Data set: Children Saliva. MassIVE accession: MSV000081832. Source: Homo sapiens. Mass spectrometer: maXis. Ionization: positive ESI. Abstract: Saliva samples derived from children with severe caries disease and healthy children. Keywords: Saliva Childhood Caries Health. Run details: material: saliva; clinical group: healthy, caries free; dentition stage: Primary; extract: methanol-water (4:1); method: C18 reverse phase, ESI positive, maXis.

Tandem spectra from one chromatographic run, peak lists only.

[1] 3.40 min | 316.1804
mz: [155.103, 163.072, 163.117, 164.082, 177.090, 201.095, 204.097, 207.100, 209.119, 235.959, 239.125, 239.213, 240.126, 245.063, 258.055, 275.033, 285.174, 299.248, 314.095]
ab: [7, 100, 5, 7, 9, 6, 5, 4, 4, 5, 53, 2, 6, 4, 4, 4, 9, 4, 4]

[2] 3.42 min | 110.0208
mz: [77.999, 97.955, 99.011, 110.019]
ab: [41, 24, 30, 100]

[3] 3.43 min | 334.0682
mz: [121.100, 163.077, 208.102, 225.109, 226.112, 236.909, 239.118, 264.081, 271.192, 301.160, 313.209, 331.212, 332.239, 334.069]
ab: [34, 41, 13, 93, 16, 20, 17, 7, 18, 25, 20, 15, 4, 100]

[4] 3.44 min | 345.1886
mz: [111.113, 163.074, 164.080, 177.088, 177.128, 207.099, 207.137, 208.098, 219.025, 220.127, 233.231, 239.121, 269.137, 270.125, 270.154, 283.153, 287.285, 303.234, 315.178, 315.683, 316.810, 326.024, 327.213, 343.250, 345.189]
ab: [8, 77, 11, 100, 10, 82, 11, 19, 9, 9, 5, 27, 48, 10, 6, 36, 4, 8, 9, 3, 2, 9, 7, 6, 14]

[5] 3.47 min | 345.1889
mz: [163.073, 164.068, 177.087, 207.099, 208.108, 217.998, 223.887, 239.126, 240.128, 253.142, 259.065, 260.970, 269.142, 283.152, 300.032, 305.249, 306.939, 326.114, 343.234]
ab: [28, 10, 100, 69, 13, 9, 13, 19, 12, 7, 10, 12, 31, 38, 9, 11, 11, 4, 11]

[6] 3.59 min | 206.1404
mz: [189.126, 206.138]
ab: [4, 100]

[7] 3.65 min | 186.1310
mz: [103.058, 127.094, 130.113, 145.107, 146.101, 161.969, 163.010, 163.117, 163.945, 163.992, 164.122, 181.124, 186.131]
ab: [8, 43, 11, 16, 11, 10, 5, 100, 11, 18, 13, 22, 41]

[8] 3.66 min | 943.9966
mz: [408.707, 432.970, 456.052, 495.060, 502.010, 597.755, 618.777, 622.053, 632.746, 646.989, 655.899, 668.078, 705.030, 714.295, 727.388, 744.891, 812.886, 821.677, 852.739, 863.876, 883.007, 884.204, 892.199, 895.853, 943.988]
ab: [8, 17, 9, 12, 13, 9, 9, 7, 5, 9, 12, 7, 10, 9, 19, 6, 7, 5, 14, 8, 8, 10, 6, 7, 100]

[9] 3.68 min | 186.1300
mz: [103.056, 128.949, 140.073, 140.135, 142.105, 145.104, 145.136, 162.006, 163.118, 164.114, 164.163, 168.106, 178.845, 181.122, 186.126]
ab: [11, 12, 9, 10, 6, 31, 19, 12, 100, 5, 5, 16, 6, 8, 55]

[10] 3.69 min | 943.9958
mz: [337.162, 351.949, 365.022, 516.997, 580.023, 634.607, 692.789, 715.896, 736.776, 741.112, 819.832, 848.175, 917.970, 921.941, 943.994]
ab: [10, 7, 12, 12, 2, 10, 10, 14, 9, 7, 9, 23, 5, 12, 100]

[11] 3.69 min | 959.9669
mz: [351.048, 416.889, 502.936, 527.960, 552.259, 558.912, 695.917, 709.904, 723.810, 741.042, 858.572, 890.726, 901.024, 908.582, 959.960]
ab: [3, 15, 9, 17, 20, 29, 18, 7, 19, 8, 16, 13, 18, 6, 100]

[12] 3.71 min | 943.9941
mz: [142.043, 295.874, 337.142, 440.841, 481.064, 504.923, 520.176, 535.859, 561.781, 572.222, 595.308, 599.154, 614.002, 630.781, 656.875, 693.336, 699.600, 700.517, 701.906, 712.017, 744.361, 758.968, 780.748, 837.190, 917.725, 925.894, 936.634, 943.989]
ab: [11, 12, 9, 10, 16, 12, 5, 12, 8, 10, 10, 7, 11, 6, 6, 6, 7, 6, 7, 7, 9, 8, 7, 12, 6, 7, 9, 100]

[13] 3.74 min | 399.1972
mz: [168.864, 209.118, 216.042, 219.061, 234.893, 247.168, 299.120, 299.166, 311.101, 313.016, 315.160, 337.158, 337.270, 338.160, 339.230, 355.194, 361.027, 371.256, 383.333, 397.193]
ab: [20, 24, 16, 28, 5, 17, 15, 18, 9, 19, 30, 100, 11, 22, 18, 12, 4, 14, 16, 15]

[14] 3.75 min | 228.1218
mz: [135.003, 186.927, 187.959, 188.917, 205.006, 228.124]
ab: [11, 18, 19, 17, 14, 100]

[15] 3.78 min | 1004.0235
mz: [98.057, 181.068, 299.169, 315.166, 322.978, 410.991, 428.257, 464.889, 509.139, 530.060, 534.785, 535.429, 581.986, 618.721, 639.138, 674.000, 677.267, 690.810, 716.671, 771.758, 798.959, 889.343, 903.613, 904.975, 944.003, 944.990, 946.016, 956.959]
ab: [10, 10, 9, 8, 8, 8, 11, 8, 7, 11, 6, 16, 15, 9, 8, 11, 5, 6, 10, 7, 9, 13, 11, 7, 100, 23, 14, 7]

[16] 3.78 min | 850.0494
mz: [254.892, 305.003, 339.944, 342.188, 357.226, 383.233, 426.050, 444.991, 471.945, 491.904, 543.972, 559.187, 576.241, 615.157, 659.426, 675.995, 692.484, 790.005, 805.273, 807.992, 808.995, 831.872, 850.047]
ab: [9, 14, 9, 13, 12, 11, 14, 14, 12, 12, 20, 10, 12, 8, 9, 13, 7, 18, 9, 100, 26, 4, 33]

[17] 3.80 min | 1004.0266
mz: [84.078, 210.951, 221.041, 236.122, 295.106, 464.929, 510.779, 606.656, 613.835, 632.647, 644.027, 725.069, 738.092, 806.949, 833.354, 838.647, 844.996, 861.784, 862.713, 943.874, 943.994, 944.764, 944.981, 945.485, 945.624, 946.573, 948.311, 960.618]
ab: [14, 15, 16, 8, 15, 13, 6, 8, 10, 13, 14, 11, 8, 10, 13, 7, 14, 19, 12, 8, 100, 6, 17, 4, 5, 11, 5, 7]

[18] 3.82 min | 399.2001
mz: [131.129, 154.088, 175.137, 188.973, 242.960, 247.129, 270.837, 281.141, 293.125, 337.161, 357.160, 399.198]
ab: [37, 36, 28, 41, 25, 30, 31, 28, 26, 100, 5, 31]

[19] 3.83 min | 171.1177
mz: [88.982, 107.962, 111.043, 112.977, 130.005, 148.017, 148.968, 151.935]
ab: [3, 19, 23, 20, 32, 100, 29, 16]

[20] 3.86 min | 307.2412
mz: [123.115, 159.098, 167.104, 221.096, 234.145, 235.149, 249.111, 282.046, 288.051, 289.184, 305.247, 307.241]
ab: [18, 36, 28, 33, 51, 23, 26, 28, 28, 23, 36, 100]

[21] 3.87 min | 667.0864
mz: [175.043, 259.917, 292.088, 351.953, 352.973, 362.228, 363.921, 373.092, 393.973, 399.194, 415.939, 452.791, 455.966, 475.989, 477.996, 531.370, 540.008, 541.035, 547.944, 566.027, 567.930, 584.936, 587.820, 619.893, 622.033, 623.034, 623.065, 625.112]
ab: [10, 7, 11, 7, 10, 12, 8, 6, 10, 7, 7, 8, 6, 12, 6, 6, 7, 6, 8, 5, 12, 8, 6, 7, 100, 10, 7, 8]

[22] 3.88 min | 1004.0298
mz: [226.101, 277.104, 281.262, 339.225, 357.058, 376.906, 459.993, 505.753, 562.062, 629.140, 730.360, 756.939, 772.886, 777.857, 777.961, 823.930, 858.918, 873.907, 878.432, 895.672, 943.990, 944.941, 945.041, 946.002]
ab: [22, 21, 9, 31, 8, 36, 24, 16, 15, 19, 8, 5, 12, 11, 14, 22, 10, 27, 15, 14, 100, 28, 9, 33]

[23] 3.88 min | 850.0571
mz: [228.909, 267.121, 271.015, 399.786, 411.946, 414.205, 429.957, 456.936, 468.200, 563.970, 574.284, 589.033, 596.237, 624.894, 636.861, 637.039, 675.968, 676.972, 695.976, 695.998, 779.838, 790.821, 804.674, 806.700, 808.000, 809.003, 825.752, 850.051]
ab: [20, 15, 24, 23, 14, 20, 14, 16, 19, 15, 16, 16, 19, 17, 19, 16, 15, 20, 20, 20, 16, 14, 16, 19, 100, 75, 29, 35]

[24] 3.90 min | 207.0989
mz: [95.051, 96.053, 132.049, 166.960, 166.988, 177.088, 177.118, 178.084, 185.025, 188.134, 189.132, 207.097]
ab: [11, 15, 6, 21, 10, 100, 29, 9, 10, 8, 18, 26]

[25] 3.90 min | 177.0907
mz: [96.055, 132.010, 136.061, 148.018, 160.072, 177.087]
ab: [11, 15, 7, 8, 7, 100]

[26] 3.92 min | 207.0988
mz: [149.054, 170.119, 175.000, 177.090, 177.128, 178.092, 184.967, 189.129, 207.101]
ab: [11, 11, 7, 100, 3, 21, 8, 7, 7]

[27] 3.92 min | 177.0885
mz: [106.997, 125.000, 138.983, 158.001, 177.087]
ab: [13, 18, 18, 16, 100]

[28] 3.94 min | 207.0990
mz: [76.078, 102.053, 113.964, 166.958, 177.083, 184.970, 185.973, 188.122, 191.107, 207.096]
ab: [53, 30, 49, 100, 60, 54, 62, 50, 49, 43]

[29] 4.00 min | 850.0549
mz: [228.122, 279.924, 317.247, 356.188, 376.030, 402.043, 429.193, 450.368, 493.086, 522.690, 523.945, 531.116, 543.965, 559.841, 563.965, 573.801, 615.330, 635.970, 646.788, 675.990, 715.942, 720.830, 720.949, 749.382, 808.006, 814.108, 820.620, 850.054]
ab: [15, 24, 12, 12, 14, 15, 16, 5, 24, 12, 17, 19, 10, 10, 7, 22, 13, 23, 10, 8, 14, 10, 10, 11, 100, 14, 6, 46]

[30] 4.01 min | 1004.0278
mz: [170.097, 251.138, 307.219, 334.998, 422.954, 446.793, 457.088, 474.826, 511.168, 625.301, 678.902, 694.286, 698.930, 723.362, 723.400, 725.790, 731.062, 755.891, 807.139, 823.073, 848.843, 859.933, 898.939, 943.997, 944.982, 951.742, 1000.119, 1001.649]
ab: [14, 12, 8, 3, 10, 9, 6, 11, 11, 11, 5, 3, 9, 3, 5, 7, 2, 8, 4, 5, 5, 8, 12, 100, 40, 12, 4, 11]

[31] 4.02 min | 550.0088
mz: [115.955, 133.970, 180.136, 256.104, 279.118, 300.909, 330.004, 346.832, 350.026, 408.741, 422.088, 431.768, 458.867, 500.741, 511.000, 511.371, 519.503, 523.948, 526.996, 530.175, 530.503]
ab: [9, 28, 33, 14, 27, 13, 25, 18, 21, 15, 7, 7, 20, 6, 16, 22, 22, 10, 100, 8, 8]

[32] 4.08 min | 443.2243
mz: [177.091, 178.089, 208.101, 211.094, 252.859, 261.104, 265.153, 265.943, 293.140, 312.815, 339.162, 349.143, 364.897, 383.219, 397.345, 400.418, 407.270, 413.221, 425.337, 433.386, 441.272, 443.226]
ab: [16, 11, 6, 15, 9, 9, 7, 7, 12, 10, 6, 7, 7, 10, 9, 9, 5, 13, 10, 3, 10, 100]

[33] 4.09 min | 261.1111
mz: [189.155, 261.109]
ab: [3, 100]

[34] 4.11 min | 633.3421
mz: [163.090, 166.938, 177.089, 195.096, 207.106, 269.134, 275.833, 283.154, 283.947, 291.091, 305.234, 315.163, 323.268, 354.176, 399.213, 403.099, 435.243, 456.957, 464.241, 475.220, 509.050, 534.026, 539.279, 551.270, 553.281, 569.284, 601.316, 615.343]
ab: [19, 15, 51, 40, 100, 25, 18, 62, 16, 24, 14, 20, 16, 22, 15, 19, 11, 11, 16, 17, 11, 13, 12, 12, 17, 22, 44, 20]

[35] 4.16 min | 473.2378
mz: [163.071, 221.116, 245.114, 250.110, 251.122, 253.145, 269.047, 270.865, 294.116, 331.189, 335.144, 373.875, 382.181, 407.221, 408.124, 413.216, 414.216, 431.021, 438.082, 454.008, 462.771, 471.337, 473.233]
ab: [10, 11, 7, 12, 7, 11, 13, 9, 8, 14, 10, 2, 6, 11, 12, 11, 5, 4, 10, 11, 6, 10, 100]

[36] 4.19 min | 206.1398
mz: [96.080, 138.127, 161.058, 165.137, 184.151, 188.020, 188.122, 206.142]
ab: [22, 20, 37, 40, 19, 32, 36, 100]

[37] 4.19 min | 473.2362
mz: [178.096, 264.950, 321.160, 338.094, 354.439, 355.670, 357.235, 358.092, 367.170, 373.184, 379.443, 381.186, 411.188, 416.071, 438.223, 438.371, 443.222, 455.491, 473.233]
ab: [11, 11, 10, 8, 17, 11, 10, 13, 13, 14, 10, 15, 2, 11, 7, 10, 9, 3, 100]

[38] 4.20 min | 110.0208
mz: [81.936, 92.016, 99.014]
ab: [21, 9, 100]

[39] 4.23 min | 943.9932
mz: [376.906, 590.099, 624.644, 700.976, 785.615, 787.652, 795.120, 797.626, 824.838, 870.152, 882.796, 930.441]
ab: [57, 100, 64, 59, 40, 51, 32, 31, 52, 48, 80, 48]

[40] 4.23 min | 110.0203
mz: [87.003, 97.999, 99.948, 100.030]
ab: [100, 71, 47, 79]

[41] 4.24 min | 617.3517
mz: [131.013, 165.086, 177.089, 178.086, 195.096, 196.103, 207.101, 225.108, 239.128, 241.098, 241.143, 253.139, 255.106, 271.153, 272.159, 283.150, 284.152, 285.157, 359.205, 360.199, 361.080, 391.033, 477.254, 553.302, 585.320, 586.317, 587.308, 587.378]
ab: [6, 25, 21, 8, 43, 13, 42, 9, 9, 5, 7, 9, 4, 38, 5, 33, 8, 5, 32, 8, 7, 5, 4, 7, 100, 24, 6, 5]

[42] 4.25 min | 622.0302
mz: [207.110, 227.918, 228.120, 228.914, 229.919, 243.933, 247.935, 250.918, 265.942, 276.996, 283.154, 284.157, 287.935, 311.931, 311.993, 329.196, 331.969, 350.896, 393.973, 417.961, 434.970, 452.199, 457.985, 477.998, 540.012, 586.321, 598.009, 622.031]
ab: [3, 4, 3, 3, 3, 4, 3, 4, 3, 3, 3, 3, 3, 3, 4, 4, 7, 3, 9, 4, 3, 3, 4, 6, 10, 3, 4, 100]

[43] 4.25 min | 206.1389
mz: [101.057, 125.984, 138.129, 165.138, 170.119, 183.161, 188.128, 206.142]
ab: [22, 22, 20, 22, 13, 3, 15, 100]

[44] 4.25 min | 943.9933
mz: [190.029, 226.069, 248.802, 266.218, 325.195, 360.850, 364.716, 416.851, 469.745, 470.816, 472.670, 570.824, 633.681, 649.119, 676.160, 680.925, 754.312, 773.678, 828.853, 829.827, 833.025, 835.667, 872.945, 939.541, 943.999]
ab: [12, 27, 19, 12, 15, 20, 11, 29, 16, 20, 11, 18, 17, 12, 17, 30, 18, 23, 8, 4, 14, 8, 8, 12, 100]

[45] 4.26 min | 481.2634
mz: [125.061, 177.086, 207.099, 208.107, 215.872, 237.107, 237.141, 262.097, 267.120, 283.159, 284.159, 300.194, 305.921, 329.196, 330.168, 339.210, 343.169, 345.187, 359.210, 360.206, 377.271, 378.225, 389.214, 389.267, 411.197, 418.191, 436.869, 481.262]
ab: [17, 69, 83, 15, 12, 17, 14, 9, 28, 54, 18, 16, 14, 12, 13, 12, 12, 9, 100, 20, 11, 12, 11, 17, 9, 15, 11, 10]

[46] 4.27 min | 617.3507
mz: [165.089, 177.087, 195.098, 196.097, 207.100, 239.128, 253.144, 271.154, 283.152, 287.020, 322.989, 329.198, 359.203, 360.213, 361.204, 377.209, 450.016, 515.744, 518.236, 521.303, 553.284, 569.812, 571.873, 585.323, 586.264, 586.327, 587.319, 607.525]
ab: [18, 30, 55, 7, 60, 7, 7, 40, 71, 7, 6, 6, 41, 7, 6, 5, 7, 6, 5, 5, 6, 5, 6, 100, 7, 18, 6, 9]

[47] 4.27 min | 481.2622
mz: [177.061, 177.086, 177.118, 207.102, 208.986, 226.120, 244.084, 253.140, 261.917, 267.119, 283.153, 293.261, 295.189, 305.991, 309.225, 312.892, 329.195, 335.892, 343.166, 350.802, 359.205, 360.207, 377.228, 418.920, 419.188, 427.842, 461.148, 467.250]
ab: [21, 68, 25, 100, 16, 25, 21, 33, 19, 36, 57, 16, 13, 33, 13, 15, 21, 13, 40, 14, 83, 39, 9, 13, 6, 16, 17, 14]

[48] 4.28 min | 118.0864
mz: [117.073, 118.084]
ab: [14, 100]

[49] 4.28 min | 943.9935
mz: [320.388, 357.048, 377.165, 382.101, 382.823, 439.028, 450.846, 486.949, 500.749, 503.793, 516.038, 528.746, 557.258, 587.121, 587.982, 634.935, 672.588, 709.164, 740.676, 776.870, 834.210, 837.019, 845.655, 848.565, 857.870, 872.987, 897.071, 943.994]
ab: [11, 17, 20, 16, 14, 12, 17, 7, 5, 8, 27, 10, 19, 23, 12, 12, 8, 13, 8, 9, 14, 9, 14, 9, 18, 6, 22, 100]

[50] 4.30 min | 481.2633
mz: [153.089, 175.112, 177.085, 178.088, 207.097, 244.917, 254.126, 269.140, 283.150, 284.153, 297.145, 301.163, 329.203, 342.869, 359.079, 359.203, 360.236, 367.207, 377.209, 389.208, 395.706, 408.235, 432.954, 464.933, 479.206]
ab: [17, 12, 24, 19, 100, 12, 17, 12, 34, 16, 14, 15, 15, 10, 11, 39, 16, 12, 9, 9, 13, 3, 11, 16, 6]

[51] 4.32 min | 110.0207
mz: [87.006, 97.031, 98.017, 99.010, 99.946]
ab: [47, 35, 37, 100, 32]
